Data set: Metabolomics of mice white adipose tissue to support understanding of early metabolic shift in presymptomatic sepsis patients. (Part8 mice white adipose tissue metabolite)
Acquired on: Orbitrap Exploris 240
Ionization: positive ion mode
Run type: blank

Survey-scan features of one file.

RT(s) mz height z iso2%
319 460.780 3.6e4 - -
319 211.108 3.4e4 - -
319 85.065 2.6e4 - -
320 122.096 1.0e5 - -
320 175.090 4.4e4 - -
321 269.248 3.4e4 - -
321 175.096 3.1e4 - -
321 262.103 2.3e4 - -
321 155.082 2.1e4 - -
321 149.961 1.0e5 - -
321 186.076 3.7e4 - -
321 88.112 2.9e4 - -
321 145.967 2.8e4 - -
321 420.319 2.3e4 - -
322 83.049 3.1e4 - -
323 250.144 2.9e5 1 -
323 116.107 3.3e4 - -
323 155.118 2.3e4 - -
323 466.818 2.2e4 - -
323 276.108 1.8e5 1 -
323 314.850 7.4e4 - -
323 269.108 4.3e4 - -
323 134.997 2.8e4 - -
323 170.129 2.5e4 - -
323 119.019 2.2e4 - -
324 101.060 7.7e4 - -
324 132.138 5.0e4 - -
324 201.123 2.9e4 - -
324 69.070 2.8e4 - -
324 145.954 2.1e4 - -
326 268.104 4.2e5 - -
326 247.115 4.1e4 - -
326 115.037 3.8e4 - -
326 224.113 2.2e4 - -
326 149.985 2.1e4 - -
326 114.066 8.1e4 - -
326 122.974 3.7e4 - -
326 185.092 2.7e4 - -
326 183.113 2.3e4 - -
327 181.987 5.6e4 - -
327 281.912 5.3e4 - -
327 517.778 4.6e4 - -
327 481.817 3.1e4 - -
327 192.052 2.9e4 - -
327 183.102 2.8e4 - -
328 278.889 5.9e4 - -
328 499.828 3.2e4 - -
328 136.076 2.5e4 - -
328 97.065 2.1e4 - -
328 566.718 2.1e4 - -
328 248.901 5.2e4 - -
328 138.128 3.4e4 - -
328 378.813 3.0e4 - -
328 152.969 2.5e4 - -
328 521.721 2.3e4 - -
328 87.080 2.2e4 - -
329 252.109 3.7e5 - -
329 308.936 3.0e4 - -
329 172.097 2.2e4 - -
330 239.149 2.7e5 - -
330 256.175 1.9e5 - -
330 287.149 5.9e4 - -
330 103.979 6.7e4 - -
330 519.915 5.5e4 - -
331 558.341 4.4e5 - -
331 679.851 4.2e5 - -
331 600.771 4.2e5 - -
331 611.261 3.7e5 - -
331 595.288 3.3e5 - -
331 628.233 3.1e5 1 -
331 136.081 2.6e5 - -
331 109.092 2.6e5 - -
331 446.182 2.4e5 - -
331 423.167 2.0e5 - -
331 623.255 1.9e5 - -
331 110.098 1.8e5 - -
331 129.128 1.8e5 - -
331 315.064 1.6e5 - -
331 258.089 1.5e5 - -
331 674.238 1.4e5 - -
331 906.901 1.4e5 - -
331 291.064 1.4e5 - -
331 112.081 1.3e5 - -
331 159.013 1.3e5 - -
331 108.086 1.3e5 - -
331 447.189 1.2e5 - -
331 437.161 1.1e5 - -
331 82.071 1.1e5 - -
331 796.377 8.8e4 - -
331 218.100 8.6e4 - -
331 272.066 8.5e4 - -
331 98.098 7.9e4 - -
331 273.064 6.6e4 - -
331 405.004 6.0e4 - -
331 99.055 4.1e4 - -
332 745.429 2.7e5 - -
332 195.112 2.5e5 - -
332 400.178 2.2e5 - -
332 113.087 2.1e5 - -
332 155.097 1.4e5 - -
332 972.478 1.2e5 - -
332 273.055 1.1e5 - -
332 305.080 1.0e5 - -
332 385.213 9.9e4 - -
332 278.057 8.4e4 - -
332 267.098 7.2e4 - -
332 406.011 6.8e4 - -
332 551.146 6.6e4 - -
332 130.050 5.9e4 - -
332 148.973 5.3e4 - -
332 340.221 5.1e4 - -
332 264.032 4.9e4 - -
332 172.124 2.2e5 - -
332 511.209 1.3e5 - -
332 146.081 1.1e5 - -
332 296.043 1.0e5 - -
332 158.962 4.7e4 - -
333 391.996 8.3e4 - -
333 124.039 3.4e4 - -
333 314.314 2.9e4 - -
334 265.079 1.1e5 - -
334 203.223 6.1e4 - -
334 165.031 2.2e4 - -
334 208.133 2.7e5 1 -
334 209.102 2.4e5 - -
334 163.096 6.7e4 - -
334 231.084 6.2e4 - -
334 191.091 5.1e4 - -
334 120.081 3.0e4 - -
334 237.221 2.6e4 - -
335 247.115 7.1e4 - -
335 268.104 3.5e4 - -
335 125.071 2.7e4 - -
336 166.050 3.5e4 - -
336 240.144 2.8e4 - -
336 226.134 2.7e4 - -
336 137.046 2.6e4 - -
336 167.972 2.4e4 - -
336 90.948 2.2e4 - -
337 484.828 6.5e4 - -
337 357.144 6.0e4 - -
337 241.155 6.0e4 - -
337 137.970 5.8e4 - -
337 431.818 4.8e4 - -
337 238.144 4.0e4 - -
337 470.812 3.7e4 - -
337 322.879 3.0e4 - -
337 417.840 2.4e4 - -
337 223.144 2.2e4 - -
337 222.149 2.5e5 1 -
337 100.112 1.2e5 - -
337 176.972 6.4e4 - -
337 485.811 5.1e4 - -
337 363.790 5.0e4 - -
337 139.965 2.5e4 - -
337 81.954 2.3e4 - -
338 264.159 1.3e5 - -
338 318.792 3.9e4 - -
338 118.943 3.2e4 - -
338 233.102 2.3e4 - -
339 128.143 5.8e4 - -
339 138.128 2.3e4 - -
339 264.873 1.9e5 - -
339 100.076 1.8e5 - -
339 302.196 1.2e5 - -
339 136.112 8.2e4 - -
339 79.956 5.3e4 - -
339 177.956 2.6e4 - -
339 330.170 2.4e4 - -
339 200.184 2.1e4 - -
339 385.136 2.1e4 - -
340 263.889 1.4e5 - -
340 467.801 5.1e4 - -
340 422.804 3.3e4 - -
341 177.112 2.2e5 - -
341 217.105 2.1e5 - -
341 224.123 6.0e4 - -
341 212.149 5.6e4 - -
341 173.029 3.4e4 - -
341 462.824 2.3e4 - -
341 152.100 2.3e4 - -
342 279.159 2.5e4 - -
342 265.889 3.7e4 - -
342 263.196 2.6e4 - -
342 136.986 2.5e4 - -
342 219.123 2.5e4 - -
343 318.191 9.4e4 - -
344 281.899 5.2e4 - -
344 233.102 2.8e4 - -
344 464.723 4.3e4 - -
345 250.144 7.8e4 - -
345 73.028 4.4e4 - -
345 96.159 2.0e4 - -
346 300.202 3.5e5 - -
346 283.175 1.9e5 - -
346 179.091 4.6e4 - -
346 675.776 3.0e4 - -
346 104.107 2.1e4 - -
347 220.133 5.0e4 - -
347 381.800 3.8e4 - -
